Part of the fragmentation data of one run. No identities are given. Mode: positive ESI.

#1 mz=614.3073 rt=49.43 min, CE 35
strong (>30%): 221.1687 438.3672 567.7614 572.1415 577.8855 581.6385 591.2095 595.6898 596.7520
medium (5-30%): 356.0660 417.4607 508.1310 510.7085 547.0590 551.7471 570.5900 586.1760 597.4979

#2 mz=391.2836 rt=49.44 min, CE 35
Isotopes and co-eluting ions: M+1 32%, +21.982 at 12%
strong (>30%): 148.9977 149.9987 374.0217
medium (5-30%): 166.9004 168.1631 260.0892 279.0415 279.9575 291.9804 311.1976 320.3807 329.0812 333.1777 351.1871 356.1512 356.9867 371.0633 375.1652

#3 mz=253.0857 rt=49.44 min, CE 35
strong (>30%): 150.9975 225.1419 235.2203
medium (5-30%): 129.0018 135.0275 166.1856 166.8214 174.9872 176.9834 193.0889 194.1318 195.0602 196.9627 207.1709 212.1019 217.0725 223.1047 243.7955

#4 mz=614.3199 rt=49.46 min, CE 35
strong (>30%): 568.3002 596.1897 605.1814 606.2173 611.3098
medium (5-30%): 287.0321 372.9758 436.2949 550.2928 551.9294 553.3453 558.0634 569.2845 572.1980 583.3301 587.6382 595.3912 597.0692

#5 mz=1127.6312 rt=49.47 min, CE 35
strong (>30%): 1076.7837 1081.5341 1109.2465
medium (5-30%): 1055.9263 1099.7052

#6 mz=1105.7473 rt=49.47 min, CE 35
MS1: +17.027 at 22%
strong (>30%): 1043.4585 1061.1450 1069.6609
medium (5-30%): 1060.0288

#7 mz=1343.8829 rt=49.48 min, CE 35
strong (>30%): 1261.2797 1331.5266
medium (5-30%): 1299.6003 1303.6691 1318.2576

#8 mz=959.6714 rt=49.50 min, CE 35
strong (>30%): 395.1390 787.0876 893.6273 905.3405 916.6967 922.4307 940.5420
medium (5-30%): 851.4235 898.5036

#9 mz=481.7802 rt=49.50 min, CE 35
strong (>30%): 441.0665 463.4337
medium (5-30%): 257.1514 264.8487 311.1503 317.2001 321.8165 359.4378 378.6945 402.4495 411.3039 428.4900 429.2186 433.1411 436.0134 446.2117 454.4092 464.4428

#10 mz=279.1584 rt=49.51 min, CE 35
strong (>30%): 149.0435 166.8470 204.8642 238.0005 261.2217
medium (5-30%): 95.0086 201.0600 221.2014 235.1421 236.7735 251.1817 254.1414
weak (<5%): 197.1395 203.2510 219.0214 243.2822 255.7587

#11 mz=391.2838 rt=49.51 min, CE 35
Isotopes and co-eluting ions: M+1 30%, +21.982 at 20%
strong (>30%): 149.0410
medium (5-30%): 150.1561 166.9980 168.0734 260.8312 265.2477 279.0265 279.7246 281.0760 329.1827 351.2052 364.2552 364.9290 374.2830 375.1285 383.4296
weak (<5%): 250.1006 303.1714

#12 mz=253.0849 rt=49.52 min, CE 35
strong (>30%): 150.9222 197.1768 207.0864 212.0090 231.9478 235.2800 238.1797
medium (5-30%): 98.9779 129.0436 175.1172 177.1709 195.0576 209.0410 210.1391 217.1464 225.1104 234.0897 237.1143

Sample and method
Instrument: LTQ-FT (Thermo Fisher Scientific)
Sample: blank injection
Dataset: LC-MS analysis of parsley
Accession: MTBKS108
